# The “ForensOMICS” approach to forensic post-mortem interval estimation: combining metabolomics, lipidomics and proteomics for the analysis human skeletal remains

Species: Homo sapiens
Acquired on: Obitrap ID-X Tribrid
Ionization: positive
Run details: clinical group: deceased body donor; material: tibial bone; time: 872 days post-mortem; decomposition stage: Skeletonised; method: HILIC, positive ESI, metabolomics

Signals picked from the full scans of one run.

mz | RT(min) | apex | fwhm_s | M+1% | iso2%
204.159 | 5.21 | 5.6e4 | 7 | - | -
271.139 | 5.22 | 8.1e4 | 6 | - | -
151.144 | 5.23 | 6.7e4 | 6 | - | -
700.425 | 5.23 | 3.8e4 | 9 | - | -
535.900 | 5.26 | 2.4e5 | 26 | - | -
621.768 | 5.26 | 1.3e5 | 5 | 18 | -
538.344 | 5.26 | 7.1e4 | 14 | - | -
627.435 | 5.26 | 4.8e4 | 5 | - | -
583.743 | 5.26 | 4.3e4 | 26 | - | -
509.459 | 5.26 | 4.0e4 | 13 | - | -
864.531 | 5.26 | 4.0e4 | 2 | - | -
173.460 | 5.28 | 9.5e4 | 5 | - | -
524.373 | 5.28 | 7.4e4 | 29 | - | -
705.512 | 5.28 | 4.5e4 | 6 | - | -
837.088 | 5.28 | 4.5e4 | 6 | - | -
564.070 | 5.28 | 4.4e4 | 18 | - | -
279.158 | 5.28 | 4.3e4 | 53 | - | -
598.418 | 5.28 | 4.0e4 | 8 | - | -
893.542 | 5.28 | 3.9e4 | 6 | - | -
161.128 | 5.31 | 1.6e5 | 6 | - | -
173.128 | 5.32 | 2.3e5 | 7 | 10 | -
214.118 | 5.34 | 1.1e5 | 6 | - | -
180.101 | 5.36 | 1.4e5 | 6 | - | -
712.005 | 5.40 | 3.0e5 | 35 | 49 | -
832.633 | 5.40 | 1.4e5 | 4 | - | -
513.887 | 5.40 | 1.4e5 | 28 | - | -
728.586 | 5.40 | 1.4e5 | 8 | - | -
482.404 | 5.40 | 1.3e5 | 4 | - | -
778.545 | 5.40 | 1.3e5 | 3 | - | -
247.143 | 5.40 | 1.2e5 | 5 | - | -
821.568 | 5.40 | 1.1e5 | 8 | 58 | -
182.128 | 5.40 | 1.1e5 | 5 | - | -
905.693 | 5.40 | 1.1e5 | 6 | - | -
433.283 | 5.40 | 1.0e5 | 13 | - | -
817.642 | 5.40 | 9.7e4 | 5 | - | -
819.509 | 5.40 | 9.5e4 | 3 | - | -
570.456 | 5.40 | 9.5e4 | 5 | - | -
552.482 | 5.40 | 9.3e4 | 14 | 35 | -
596.508 | 5.40 | 9.1e4 | 7 | - | -
508.456 | 5.40 | 9.1e4 | 22 | - | -
688.433 | 5.40 | 8.2e4 | 2 | - | -
923.635 | 5.40 | 7.6e4 | 2 | - | -
612.759 | 5.40 | 7.5e4 | 2 | - | -
349.182 | 5.40 | 7.3e4 | 2 | - | -
508.993 | 5.40 | 7.2e4 | 3 | - | -
480.425 | 5.40 | 6.9e4 | 4 | - | -
117.138 | 5.40 | 6.8e4 | 12 | - | -
612.503 | 5.40 | 6.7e4 | 8 | - | -
483.186 | 5.40 | 6.6e4 | 9 | - | -
859.101 | 5.40 | 6.1e4 | 4 | - | -
540.445 | 5.40 | 6.1e4 | 5 | - | -
436.399 | 5.40 | 6.0e4 | 4 | - | -
327.380 | 5.40 | 5.9e4 | 8 | - | -
392.373 | 5.40 | 5.7e4 | 3 | - | -
234.159 | 5.40 | 5.6e4 | 4 | - | -
789.611 | 5.40 | 5.5e4 | 5 | - | -
965.715 | 5.40 | 5.4e4 | 6 | - | -
597.045 | 5.40 | 5.3e4 | 6 | - | -
668.981 | 5.40 | 5.3e4 | 3 | - | -
844.584 | 5.40 | 5.0e4 | 11 | - | -
284.206 | 5.40 | 5.0e4 | 3 | - | -
655.413 | 5.40 | 4.8e4 | 5 | - | -
422.383 | 5.40 | 4.4e4 | 6 | - | -
227.175 | 5.40 | 4.2e4 | 5 | - | -
672.409 | 5.40 | 4.2e4 | 5 | - | -
727.525 | 5.40 | 4.0e4 | 8 | - | -
188.070 | 5.40 | 3.8e4 | 2 | - | -
792.059 | 5.41 | 3.3e5 | 55 | - | -
523.334 | 5.41 | 1.6e5 | 3 | - | -
772.612 | 5.41 | 1.3e5 | 46 | - | -
880.112 | 5.41 | 1.3e5 | 14 | - | -
682.997 | 5.41 | 1.2e5 | 3 | - | -
626.061 | 5.41 | 1.0e5 | 3 | - | -
611.052 | 5.41 | 9.0e4 | 7 | - | -
118.065 | 5.41 | 8.3e4 | 6 | - | -
539.717 | 5.41 | 5.6e4 | 9 | - | -
885.548 | 5.41 | 4.7e4 | 4 | 136 | -
550.919 | 5.41 | 4.1e4 | 6 | - | -
732.508 | 5.41 | 3.9e4 | 5 | - | -
103.054 | 5.41 | 4.8e4 | 6 | - | -
651.788 | 5.43 | 4.1e4 | 8 | - | -
104.112 | 5.44 | 6.1e4 | 5 | - | -
218.174 | 5.44 | 5.8e4 | 8 | - | -
148.042 | 5.44 | 4.3e4 | 5 | - | -
268.103 | 5.47 | 3.7e5 | 6 | 12 | -
305.156 | 5.47 | 8.6e4 | 4 | - | -
598.083 | 5.47 | 7.8e4 | 2 | - | -
888.109 | 5.47 | 7.6e4 | 8 | - | -
426.234 | 5.47 | 7.3e4 | 7 | - | -
360.237 | 5.47 | 6.7e4 | 9 | - | -
804.487 | 5.47 | 5.8e4 | 23 | - | -
448.216 | 5.47 | 5.4e4 | 8 | - | -
139.987 | 5.47 | 4.7e4 | 15 | - | -
299.134 | 5.47 | 4.1e4 | 6 | - | -
364.159 | 5.48 | 8.1e4 | 7 | - | -
173.461 | 5.51 | 1.3e5 | 8 | - | -
146.081 | 5.52 | 7.6e4 | 6 | - | -
342.177 | 5.53 | 5.5e4 | 7 | - | -
173.164 | 5.53 | 4.2e4 | 6 | - | -
901.623 | 5.54 | 1.1e5 | 5 | - | -
688.433 | 5.54 | 7.2e4 | 4 | - | -
329.243 | 5.54 | 7.0e4 | 5 | - | -
760.461 | 5.54 | 5.3e4 | 17 | - | -
924.639 | 5.54 | 4.7e4 | 5 | - | -
909.621 | 5.54 | 4.4e4 | 5 | - | -
627.435 | 5.54 | 4.2e4 | 7 | - | -
641.537 | 5.54 | 4.1e4 | 33 | - | -
779.047 | 5.54 | 4.0e4 | 5 | - | -
607.762 | 5.55 | 6.5e4 | 22 | - | -
549.060 | 5.56 | 9.0e4 | 3 | - | -
539.383 | 5.59 | 1.1e5 | 6 | - | -
708.509 | 5.59 | 7.1e4 | 17 | - | -
227.076 | 5.59 | 4.9e4 | 7 | - | -
553.485 | 5.59 | 4.3e4 | 17 | - | -
484.379 | 5.59 | 4.0e4 | 9 | - | -
277.127 | 5.59 | 3.8e4 | 6 | - | -
553.723 | 5.61 | 1.1e5 | 36 | - | -
665.795 | 5.61 | 5.0e4 | 22 | - | -
100.112 | 5.61 | 4.9e4 | 7 | - | -
184.107 | 5.61 | 4.5e4 | 6 | - | -
859.100 | 5.61 | 4.5e4 | 3 | - | -
578.745 | 5.61 | 4.4e4 | 25 | - | -
370.735 | 5.61 | 4.1e4 | 11 | - | -
392.373 | 5.61 | 4.0e4 | 17 | - | -
651.119 | 5.64 | 5.1e4 | 12 | - | -
704.509 | 5.65 | 3.1e5 | 62 | 12 | -
194.117 | 5.65 | 2.2e5 | 10 | - | -
713.008 | 5.65 | 4.8e4 | 31 | - | -
627.100 | 5.65 | 4.1e4 | 15 | - | -
709.513 | 5.65 | 4.1e4 | 12 | - | -
173.459 | 5.66 | 1.6e5 | 6 | - | -
749.036 | 5.66 | 8.5e4 | 43 | - | -
152.070 | 5.66 | 7.2e4 | 7 | - | -
166.086 | 5.66 | 4.2e4 | 9 | - | -
583.743 | 5.66 | 3.8e4 | 15 | - | -
568.399 | 5.67 | 1.1e5 | 6 | - | -
902.625 | 5.68 | 4.7e4 | 11 | - | -
666.467 | 5.68 | 4.2e4 | 23 | - | -
227.149 | 5.69 | 1.4e5 | 7 | - | -
125.070 | 5.71 | 8.2e4 | 8 | - | -
156.076 | 5.72 | 1.9e5 | 6 | - | -
127.086 | 5.73 | 1.6e5 | 3 | - | -
126.054 | 5.75 | 4.3e5 | 13 | - | -
554.058 | 5.75 | 1.2e5 | 9 | - | -
651.454 | 5.75 | 1.1e5 | 2 | - | -
368.192 | 5.75 | 1.0e5 | 6 | - | -
389.257 | 5.75 | 9.3e4 | 11 | - | -
137.045 | 5.75 | 6.2e4 | 6 | - | -
217.105 | 5.75 | 5.7e4 | 5 | - | -
642.110 | 5.75 | 4.4e4 | 14 | - | -
445.789 | 5.75 | 4.2e4 | 5 | - | -
426.245 | 5.75 | 4.1e4 | 3 | - | -
303.883 | 5.75 | 4.0e4 | 12 | - | -
128.081 | 5.75 | 3.9e4 | 8 | - | -
206.117 | 5.77 | 5.4e4 | 13 | - | -
282.180 | 5.77 | 4.8e4 | 8 | - | -
190.118 | 5.77 | 4.4e4 | 8 | - | -
231.144 | 5.80 | 5.2e4 | 6 | - | -
214.118 | 5.80 | 3.8e4 | 7 | - | -
146.117 | 5.81 | 1.5e5 | 7 | - | -
146.081 | 5.82 | 2.5e5 | 6 | - | -
187.180 | 5.82 | 1.9e5 | 8 | - | -
203.102 | 5.82 | 4.4e4 | 9 | - | -
202.179 | 5.85 | 1.6e5 | 5 | - | -
721.505 | 5.85 | 1.4e5 | 9 | 59 | -
879.609 | 5.85 | 1.3e5 | 10 | - | -
756.532 | 5.85 | 1.2e5 | 5 | - | -
169.097 | 5.85 | 1.0e5 | 5 | - | -
483.877 | 5.85 | 9.2e4 | 4 | - | -
744.581 | 5.85 | 8.6e4 | 5 | - | -
843.580 | 5.85 | 8.6e4 | 10 | - | -
865.593 | 5.85 | 7.3e4 | 30 | - | -
293.112 | 5.85 | 4.9e4 | 6 | - | -
924.639 | 5.85 | 4.6e4 | 20 | - | -
230.174 | 5.85 | 4.1e4 | 7 | - | -
525.286 | 5.85 | 4.0e4 | 7 | - | -
258.205 | 5.86 | 5.0e5 | 7 | 16 | -
770.046 | 5.86 | 4.3e5 | 11 | - | -
814.072 | 5.86 | 2.4e5 | 56 | 31 | -
578.076 | 5.86 | 2.1e5 | 4 | - | -
160.133 | 5.86 | 1.7e5 | 6 | - | -
173.460 | 5.86 | 1.5e5 | 4 | - | -
858.098 | 5.86 | 1.5e5 | 11 | 65 | -
799.555 | 5.86 | 1.4e5 | 10 | - | -
305.156 | 5.86 | 1.3e5 | 2 | - | -
876.659 | 5.86 | 1.2e5 | 5 | 55 | -
163.122 | 5.86 | 1.1e5 | 6 | - | -
298.033 | 5.86 | 1.1e5 | 5 | - | -
221.981 | 5.86 | 1.0e5 | 6 | - | -
993.745 | 5.86 | 9.4e4 | 4 | - | -
902.124 | 5.86 | 8.6e4 | 10 | - | -
924.137 | 5.86 | 8.3e4 | 8 | - | -
393.209 | 5.86 | 8.0e4 | 5 | - | -
700.555 | 5.86 | 7.9e4 | 10 | - | -
793.062 | 5.86 | 7.7e4 | 9 | - | -
349.183 | 5.86 | 7.4e4 | 9 | - | -
173.164 | 5.86 | 7.1e4 | 6 | - | -
636.444 | 5.86 | 6.9e4 | 11 | - | -
945.650 | 5.86 | 6.7e4 | 3 | - | -
437.235 | 5.86 | 6.4e4 | 7 | - | -
